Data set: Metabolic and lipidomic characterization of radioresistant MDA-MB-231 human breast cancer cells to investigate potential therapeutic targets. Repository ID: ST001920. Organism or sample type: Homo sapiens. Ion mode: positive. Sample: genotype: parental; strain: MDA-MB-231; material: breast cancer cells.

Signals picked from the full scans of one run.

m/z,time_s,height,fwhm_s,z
720.8,18,2.4e4,3,-
809.6,18,2.1e4,2,-
704.5,18,2.0e4,8,-
946.1,18,1.8e4,1,-
823.5,18,1.8e4,5,-
754.5,18,1.8e4,5,-
783.1,18,1.8e4,5,-
768.5,18,2.6e4,3,-
1037.4,18,2.3e4,3,-
625.6,18,2.1e4,6,-
796.1,18,1.9e4,7,-
835.2,18,1.7e4,4,-
668.4,18,1.5e4,1,-
810.6,18,2.8e4,5,-
809.4,18,2.7e4,3,-
987.0,18,2.1e4,3,1
504.6,18,2.1e4,4,-
1026.0,18,1.9e4,2,-
796.9,18,1.8e4,4,-
607.8,18,1.8e4,11,-
813.4,18,1.8e4,7,-
596.8,18,1.7e4,13,-
830.3,18,1.6e4,3,-
1078.1,18,1.6e4,1,-
598.9,18,1.5e4,4,-
508.7,18,2.9e4,5,-
733.1,18,2.7e4,2,-
706.4,18,2.6e4,7,-
1167.9,18,1.7e4,1,-
677.2,18,1.7e4,4,-
508.9,18,1.6e4,3,-
944.4,18,1.6e4,1,-
590.4,18,1.5e4,6,-
616.2,18,1.5e4,5,-
718.5,18,2.7e4,6,-
815.2,18,2.6e4,14,-
824.8,18,2.4e4,7,-
585.1,18,2.2e4,1,-
522.3,18,2.0e4,6,-
631.0,18,1.9e4,7,-
590.9,18,1.8e4,10,-
1031.8,18,1.6e4,3,-
1007.1,18,1.6e4,2,1
823.1,18,2.6e4,6,-
782.7,18,2.5e4,1,-
591.1,18,1.8e4,5,-
763.8,18,1.8e4,1,-
1169.6,18,1.7e4,1,-
595.5,18,2.4e4,1,-
1039.0,18,2.3e4,8,-
747.5,18,2.3e4,6,-
984.5,18,2.3e4,2,-
815.5,18,2.0e4,7,-
896.9,18,1.8e4,1,-
647.3,18,1.7e4,1,-
640.0,18,1.6e4,5,-
1057.1,18,1.5e4,2,-
1062.7,18,1.5e4,1,-
610.1,18,2.9e4,7,-
834.5,18,2.8e4,4,-
817.1,18,2.8e4,1,-
608.4,18,2.6e4,4,-
1014.9,18,2.2e4,5,-
794.4,18,2.2e4,9,-
626.5,18,1.8e4,3,-
828.6,18,1.7e4,2,-
533.2,18,1.6e4,3,-
768.7,18,1.5e4,1,-
790.0,19,3.0e4,3,-
784.2,19,2.9e4,5,-
1035.5,19,2.6e4,4,1
576.2,19,2.1e4,9,-
640.8,19,1.9e4,9,-
821.6,19,1.8e4,1,-
776.9,19,1.7e4,10,-
1043.2,19,1.6e4,4,-
957.5,19,1.5e4,1,-
592.7,19,3.0e4,6,-
822.4,19,2.5e4,6,-
810.4,19,2.5e4,9,-
895.8,19,2.4e4,5,-
811.5,19,2.3e4,3,-
1019.4,19,2.0e4,2,-
1043.8,19,2.0e4,11,-
1040.7,19,1.8e4,4,-
622.6,19,1.8e4,1,-
1032.6,19,1.6e4,3,-
609.7,19,3.0e4,4,-
564.2,19,2.7e4,7,-
815.0,19,2.5e4,8,-
783.5,19,2.5e4,6,-
822.7,19,2.3e4,15,-
833.6,19,2.2e4,14,-
986.4,19,2.2e4,8,1
643.2,19,1.9e4,5,-
1071.8,19,1.8e4,5,-
772.7,19,1.8e4,7,-
793.5,19,1.6e4,4,-
461.9,19,1.6e4,8,-
580.9,19,1.6e4,1,-
580.4,19,1.6e4,1,-
611.9,19,2.3e4,5,-
1034.5,19,2.2e4,4,-
625.1,19,2.1e4,7,-
812.5,19,2.0e4,10,-
642.1,19,1.9e4,10,-
792.5,19,1.9e4,5,-
780.6,19,1.9e4,3,-
537.1,19,1.8e4,5,-
623.6,19,1.6e4,2,-
532.2,19,3.1e4,11,-
1039.4,19,1.8e4,1,-
1109.0,19,1.8e4,1,-
850.5,19,1.5e4,1,-
1031.4,19,1.5e4,3,-
985.4,19,3.1e4,4,-
733.7,19,2.9e4,1,-
835.0,19,2.2e4,2,-
1042.9,19,2.2e4,6,-
1042.2,19,2.0e4,4,1
720.9,19,1.9e4,2,-
773.4,19,1.9e4,9,-
1086.2,19,1.7e4,2,-
836.6,19,1.7e4,1,-
1020.4,19,1.7e4,3,-
1052.4,19,1.5e4,2,-
843.2,19,1.5e4,5,-
748.9,19,1.5e4,2,-
790.3,19,2.6e4,4,1
822.8,19,2.6e4,10,-
792.4,19,2.2e4,6,-
1035.2,19,2.1e4,1,-
825.2,19,2.1e4,9,-
639.3,19,1.9e4,6,-
613.1,19,1.9e4,6,-
631.0,19,1.9e4,1,-
1169.3,19,1.8e4,10,-
830.8,19,1.8e4,14,-
831.4,19,1.7e4,10,-
841.2,19,1.7e4,1,-
719.6,19,1.6e4,3,-
692.6,19,1.6e4,3,-
764.2,19,1.5e4,2,-
579.8,19,2.8e4,3,-
984.9,19,2.6e4,3,-
798.4,19,2.2e4,10,-
984.4,19,2.0e4,5,-
735.1,19,1.9e4,1,-
749.6,19,1.7e4,2,-
840.8,19,1.6e4,3,-
600.5,19,1.6e4,6,-
816.3,20,2.6e4,7,-
744.3,20,2.0e4,4,-
575.8,20,1.9e4,2,-
630.5,20,1.6e4,4,-
986.3,20,2.4e4,7,-
824.6,20,2.1e4,9,-
685.1,20,1.7e4,7,-
1039.4,20,1.7e4,4,1
1033.0,20,1.6e4,2,-
808.5,20,2.5e4,7,-
508.4,20,2.2e4,4,-
504.6,20,2.1e4,0,-
811.4,20,2.1e4,4,-
809.1,20,2.0e4,5,-
1168.4,20,1.9e4,4,-
770.5,20,1.6e4,4,-
600.9,20,2.1e4,3,-
615.2,20,1.8e4,4,-
843.0,20,1.7e4,4,-
774.2,20,1.7e4,2,-
1056.7,20,1.6e4,8,-
1070.5,20,1.6e4,1,-
1095.8,20,1.6e4,2,-
676.9,20,1.5e4,1,-
627.3,20,2.3e4,1,-
1037.1,20,2.2e4,2,-
769.5,20,1.9e4,10,-
806.6,20,1.9e4,5,-
623.9,20,1.8e4,3,-
777.6,20,1.6e4,1,-
1088.1,20,1.6e4,3,-
591.8,20,1.6e4,5,-
585.3,20,2.2e4,4,-
593.8,20,2.1e4,6,-
624.9,20,2.4e4,9,-
795.7,20,2.3e4,2,-
841.8,20,2.4e4,5,-
776.3,20,1.9e4,10,-
773.0,20,1.8e4,4,-
579.5,20,1.8e4,2,-
622.7,20,1.8e4,6,-
642.9,20,1.6e4,2,-
1070.6,20,1.5e4,3,-
813.1,20,1.5e4,2,-
798.6,21,2.3e4,4,-
810.6,21,2.3e4,7,-
759.7,21,2.1e4,2,-
584.3,21,1.9e4,4,-
813.7,21,1.6e4,6,-
